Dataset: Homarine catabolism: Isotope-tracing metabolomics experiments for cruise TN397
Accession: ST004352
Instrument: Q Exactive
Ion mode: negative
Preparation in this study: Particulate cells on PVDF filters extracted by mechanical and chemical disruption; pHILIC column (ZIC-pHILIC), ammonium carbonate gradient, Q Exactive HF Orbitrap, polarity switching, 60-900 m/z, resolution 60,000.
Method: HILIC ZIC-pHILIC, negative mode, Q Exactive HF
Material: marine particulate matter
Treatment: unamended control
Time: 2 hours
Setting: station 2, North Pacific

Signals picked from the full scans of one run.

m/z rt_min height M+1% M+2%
171.011 1.86 7.5e5 - -
135.044 1.95 1.4e6 8 -
105.045 2.07 5.9e5 - -
61.987 2.09 4.7e6 - -
101.060 2.10 8.1e5 - -
80.964 2.12 9.0e5 - -
61.017 2.13 1.2e6 - -
109.010 2.18 9.4e5 - -
130.040 2.18 6.7e5 - -
76.987 2.18 6.4e5 - -
61.987 2.19 4.2e6 - -
66.008 2.19 6.0e5 - -
106.040 2.21 1.8e7 5 1
107.035 2.21 2.6e6 4 -
91.029 2.21 2.3e6 - -
109.040 2.21 2.3e6 - -
92.024 2.21 1.5e6 5 -
132.056 2.21 1.4e6 - -
145.051 2.21 9.0e5 - -
81.045 2.21 8.8e5 - -
80.964 2.21 8.3e5 - -
105.045 2.21 8.3e5 - -
61.017 2.21 7.3e5 - -
118.040 2.21 7.0e5 - -
131.035 2.21 6.5e5 - -
136.051 2.21 6.0e5 - -
91.021 2.22 4.8e6 - -
121.028 2.24 5.4e6 8 -
209.045 2.24 1.8e6 12 -
265.129 2.25 5.5e5 - -
182.012 2.27 6.3e5 - -
178.026 2.29 3.3e6 23 -
87.044 2.29 1.9e6 5 -
357.062 2.29 1.4e6 - -
85.028 2.30 1.0e6 - -
289.093 2.30 7.0e5 - -
114.935 2.45 5.2e5 - -
80.964 2.49 1.1e6 - -
61.001 2.49 5.7e5 - -
81.045 2.55 7.7e5 - -
123.901 2.67 7.6e5 - -
61.001 2.67 6.4e5 - -
130.930 2.68 6.0e5 - -
114.935 2.70 3.2e7 2 46
203.869 2.70 4.6e6 4 86
61.987 2.70 4.3e6 - -
337.906 2.70 3.2e6 4 48
294.800 2.70 1.1e6 - -
207.865 2.70 9.2e5 - -
292.802 2.70 8.8e5 - -
426.839 2.70 8.1e5 - -
428.837 2.70 6.3e5 - -
61.017 2.70 6.1e5 - -
212.834 2.70 5.8e5 - -
214.832 2.70 5.8e5 - -
91.029 2.84 1.9e6 - -
80.964 2.85 8.7e5 - -
61.017 2.94 8.8e5 - -
91.029 3.01 2.5e6 - -
82.040 3.01 2.1e6 - -
92.024 3.01 1.8e6 4 -
68.013 3.01 1.4e6 - -
81.045 3.01 1.3e6 - -
145.051 3.01 1.1e6 8 -
121.051 3.01 9.8e5 6 -
66.009 3.01 9.0e5 - -
136.051 3.01 8.4e5 9 -
111.055 3.01 7.8e5 - -
122.035 3.01 6.4e5 - -
107.024 3.01 5.6e5 - -
80.964 3.02 1.1e6 - -
132.056 3.04 1.4e6 - -
105.045 3.04 8.9e5 - -
61.017 3.07 5.4e5 - -
61.987 3.08 4.1e6 - -
107.043 3.28 9.4e5 - -
82.040 3.43 1.6e6 - -
61.017 3.43 1.1e6 - -
135.944 3.55 9.9e5 - -
61.987 3.58 4.1e6 - -
61.017 3.60 7.4e5 - -
132.056 3.61 1.3e6 - -
82.040 3.67 1.4e6 - -
80.964 3.67 9.8e5 - -
132.056 3.80 1.1e6 - -
105.045 3.80 7.5e5 - -
107.035 3.87 2.3e6 - -
109.040 3.87 1.9e6 - -
71.013 3.92 2.6e6 - -
116.933 4.07 1.1e6 - -
61.017 4.08 1.2e6 - -
126.904 4.10 2.1e6 - -
135.944 4.14 1.0e6 - -
61.017 4.14 6.4e5 - -
82.040 4.16 1.4e6 - -
283.264 4.16 5.5e5 - -
255.233 4.22 7.6e5 - -
61.987 4.24 9.2e7 0 1
209.949 4.25 6.1e5 17 19
80.964 4.27 1.5e6 - -
82.040 4.28 1.4e6 - -
91.029 4.30 1.9e6 - -
109.040 4.30 1.8e6 - -
66.009 4.30 5.4e5 - -
71.013 4.39 3.1e6 4 -
61.017 4.39 5.6e5 - -
61.987 4.54 6.4e6 - -
82.040 4.60 1.6e6 - -
80.964 4.65 7.6e5 - -
89.023 4.73 4.0e6 - -
91.029 4.73 1.9e6 - -
132.056 4.73 1.2e6 - -
66.008 4.79 5.4e5 - -
61.017 4.85 1.1e6 - -
61.987 4.86 5.7e6 - -
135.944 4.86 1.1e6 - -
80.964 4.86 1.0e6 - -
105.045 4.98 7.7e5 - -
82.029 4.98 5.2e5 - -
91.029 5.01 2.4e6 - -
82.040 5.01 2.4e6 5 4
92.024 5.01 1.8e6 4 -
81.045 5.01 9.0e5 - -
76.987 5.01 8.5e5 - -
121.051 5.01 7.1e5 7 -
66.008 5.01 6.6e5 - -
122.035 5.01 5.1e5 - -
96.969 5.05 5.4e5 - -
61.987 5.06 4.9e6 - -
91.029 5.11 1.9e6 - -
80.964 5.15 8.7e5 - -
134.046 5.21 1.3e6 6 -
61.017 5.21 7.8e5 - -
105.045 5.30 8.9e5 - -
93.000 5.32 6.6e5 - -
82.040 5.35 1.5e6 - -
91.029 5.36 2.0e6 - -
61.017 5.52 8.6e5 - -
95.979 5.52 5.4e5 - -
61.987 5.55 5.0e6 - -
80.964 5.55 8.6e5 - -
91.029 5.64 2.0e6 - -
82.040 5.64 1.7e6 - -
121.051 5.64 7.1e5 - -
122.035 5.64 5.2e5 - -
61.987 5.68 4.4e6 - -
89.023 5.85 6.5e5 - -
80.964 5.90 7.8e5 - -
61.987 6.02 6.3e6 - -
120.056 6.02 1.1e6 - -
61.017 6.02 9.3e5 - -
66.009 6.02 7.4e5 - -
122.035 6.03 5.2e5 12 -
61.987 6.11 4.0e6 - -
61.017 6.11 7.0e5 - -
107.035 6.19 1.4e7 4 -
61.987 6.19 9.4e6 - -
83.024 6.19 8.9e6 3 -
109.040 6.19 6.3e6 5 -
82.040 6.19 5.6e6 4 -
91.029 6.19 4.6e6 5 -
121.051 6.19 4.1e6 6 -
132.056 6.19 3.3e6 6 3
145.051 6.19 2.6e6 7 -
120.056 6.19 2.4e6 6 10
66.009 6.19 2.4e6 - -
131.035 6.19 2.1e6 - -
134.035 6.19 1.8e6 - -
118.040 6.19 1.8e6 4 -
124.051 6.19 1.7e6 - -
133.051 6.19 1.7e6 5 19
122.035 6.19 1.4e6 - -
90.009 6.19 1.4e6 - -
81.045 6.19 1.4e6 - -
136.051 6.19 1.4e6 5 -
123.055 6.19 1.4e6 8 -
148.051 6.19 1.4e6 - -
105.045 6.19 1.4e6 - -
163.062 6.19 1.3e6 - -
68.013 6.19 1.3e6 - -
157.051 6.19 1.1e6 9 -
130.040 6.19 1.1e6 8 -
147.067 6.19 1.1e6 - -
95.024 6.19 1.1e6 - -
150.066 6.19 1.0e6 - -
111.055 6.19 9.8e5 - -
135.067 6.19 9.2e5 - -
159.067 6.19 8.7e5 6 -
97.040 6.19 8.6e5 - -
110.035 6.19 8.4e5 - -
171.067 6.19 8.2e5 10 -
108.056 6.19 7.8e5 - -
108.019 6.19 7.6e5 - -
138.066 6.19 7.5e5 - -
175.062 6.19 7.4e5 - -
96.056 6.19 7.0e5 - -
179.057 6.19 6.4e5 - -
96.959 6.19 6.3e5 - -
177.078 6.19 6.1e5 - -
134.071 6.19 6.1e5 - -
